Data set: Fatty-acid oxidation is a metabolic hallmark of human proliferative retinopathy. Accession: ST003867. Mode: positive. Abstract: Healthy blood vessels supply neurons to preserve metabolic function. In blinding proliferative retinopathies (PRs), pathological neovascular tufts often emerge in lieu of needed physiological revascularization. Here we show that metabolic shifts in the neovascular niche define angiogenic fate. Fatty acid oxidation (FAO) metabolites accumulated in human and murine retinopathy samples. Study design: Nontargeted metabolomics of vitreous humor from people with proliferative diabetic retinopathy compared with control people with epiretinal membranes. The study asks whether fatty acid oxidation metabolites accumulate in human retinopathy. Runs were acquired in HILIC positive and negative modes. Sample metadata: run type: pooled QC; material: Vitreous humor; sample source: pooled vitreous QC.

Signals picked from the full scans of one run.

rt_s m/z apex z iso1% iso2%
112 229.107 3.1e5 - - -
112 205.159 2.6e5 - - -
112 295.190 2.6e5 - - -
112 297.206 2.5e5 - - -
112 254.139 2.3e5 - - -
112 185.154 2.3e5 - - -
112 355.211 2.2e5 - - -
112 448.254 2.2e5 - - -
112 217.159 2.1e5 - - -
112 306.191 2.1e5 - - -
112 88.021 2.0e5 - - -
112 258.170 2.0e5 - - -
112 388.233 1.9e5 - - -
112 246.134 1.9e5 - - -
112 71.049 1.8e5 - - -
112 258.134 1.7e5 - - -
112 357.227 1.6e5 - - -
112 364.196 1.5e5 - - -
112 385.222 1.4e5 - - -
112 287.149 1.4e5 - - -
112 300.180 1.3e5 - - -
112 369.182 1.2e5 - - -
112 182.126 1.0e5 - - -
112 318.191 1.6e6 1 17 -
112 195.138 1.2e6 1 14 -
112 87.044 8.1e5 - - -
112 309.206 7.3e5 1 17 -
112 205.143 6.9e5 - - -
112 237.148 6.6e5 - - -
112 255.159 6.0e5 1 19 -
112 213.148 5.9e5 - - -
112 140.011 4.3e5 - - -
112 281.175 3.8e5 - - -
112 276.181 3.0e5 - - -
112 302.196 3.0e5 - - -
112 302.160 2.9e5 - - -
112 390.212 2.8e5 - - -
112 316.175 2.7e5 - - -
112 345.183 2.4e5 - - -
112 263.164 2.3e5 - - -
112 279.195 2.2e5 - - -
112 380.228 1.7e5 - - -
112 406.207 1.7e5 - - -
112 436.254 1.6e5 - - -
112 288.217 1.3e5 - - -
112 330.155 1.3e5 - - -
112 348.165 1.3e5 - - -
112 286.097 1.3e5 - - -
112 353.232 1.3e5 - - -
112 226.152 1.2e5 - - -
112 367.211 1.2e5 - - -
112 372.202 1.1e5 - - -
113 308.207 1.6e6 - - -
113 163.133 1.3e6 - - -
113 99.044 1.1e6 - - -
113 259.154 8.7e5 1 15 -
113 173.081 7.9e5 - - -
113 273.170 7.2e5 - - -
113 276.144 4.7e5 - - -
113 392.228 4.6e5 - - -
113 349.198 4.0e5 - - -
113 261.242 3.5e5 - - -
113 311.185 3.1e5 - - -
113 145.122 3.1e5 - - -
113 327.216 3.1e5 - - -
113 346.186 2.9e5 - - -
113 241.107 2.9e5 - - -
113 297.170 2.6e5 - - -
113 189.148 2.6e5 - - -
113 404.228 2.2e5 - - -
113 434.238 2.2e5 - - -
113 332.207 2.2e5 - - -
113 315.144 2.0e5 - - -
113 380.220 1.9e5 - - -
113 288.144 1.6e5 - - -
113 230.175 1.6e5 - - -
113 420.259 1.5e5 - - -
113 256.154 1.5e5 - - -
113 325.165 1.5e5 - - -
113 343.175 1.3e5 - - -
113 329.196 1.3e5 - - -
113 462.269 1.1e5 - - -
113 98.068 1.0e5 - - -
113 313.162 4.7e5 - - -
113 332.170 4.7e5 - - -
113 374.217 3.1e5 - - -
113 262.165 2.1e5 - - -
113 372.238 2.0e5 - - -
113 350.181 1.8e5 - - -
113 358.223 1.6e5 - - -
113 362.181 1.5e5 - - -
113 290.196 1.2e5 - - -
113 193.086 1.1e5 - - -
114 274.165 1.0e6 1 18 -
114 327.253 9.0e5 1 19 -
114 345.263 7.5e5 - - -
114 309.242 6.6e5 - - -
114 107.070 4.5e5 - - -
114 244.154 2.8e5 - - -
114 437.266 2.3e5 1 47 -
